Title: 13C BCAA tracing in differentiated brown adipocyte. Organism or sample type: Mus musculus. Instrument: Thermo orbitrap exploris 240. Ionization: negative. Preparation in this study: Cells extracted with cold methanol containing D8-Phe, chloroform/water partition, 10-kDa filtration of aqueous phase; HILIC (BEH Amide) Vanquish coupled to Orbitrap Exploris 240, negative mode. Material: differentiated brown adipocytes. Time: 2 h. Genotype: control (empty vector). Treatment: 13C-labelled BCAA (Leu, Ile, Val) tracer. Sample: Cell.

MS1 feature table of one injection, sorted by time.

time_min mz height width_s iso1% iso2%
2.00 187.134 2.1e5 13 - -
2.00 211.973 2.0e5 16 - -
2.00 234.922 1.9e5 21 - -
2.00 197.057 1.8e5 18 - -
2.00 434.861 1.8e5 16 - -
2.00 268.979 1.7e5 17 - -
2.00 213.088 1.6e5 8 - -
2.00 233.979 1.4e5 15 - -
2.00 155.947 1.3e5 16 - -
2.00 223.028 1.2e5 12 - -
2.00 293.946 1.1e5 18 - -
2.00 262.094 1.0e5 8 - -
2.00 285.182 1.0e5 6 - -
2.00 212.032 9.2e4 11 - -
2.00 287.089 8.5e4 4 - -
2.00 218.997 8.5e4 16 - -
2.00 197.994 8.5e4 15 - -
2.00 207.103 8.2e4 5 - -
2.00 213.150 8.0e4 15 - -
2.00 334.939 7.9e4 6 - -
2.00 311.902 7.6e4 25 - -
2.00 145.051 7.6e4 17 - -
2.00 327.021 7.2e4 9 - -
2.00 86.025 7.0e4 11 - -
2.01 237.062 1.0e6 18 - -
2.01 173.957 8.0e5 16 16 -
2.01 296.082 6.7e5 8 11 -
2.01 175.018 6.5e5 25 - -
2.01 202.084 6.4e5 24 21 -
2.01 340.107 6.3e5 3 - -
2.01 202.085 6.2e5 24 22 -
2.01 276.030 5.1e5 61 - -
2.01 193.018 4.2e5 13 - -
2.01 163.018 3.5e5 7 - -
2.01 202.071 3.4e5 9 - -
2.01 249.113 3.0e5 4 - -
2.01 474.130 2.6e5 7 - -
2.01 78.919 2.6e5 8 - -
2.01 80.917 2.6e5 7 - -
2.01 153.982 2.5e5 4 - -
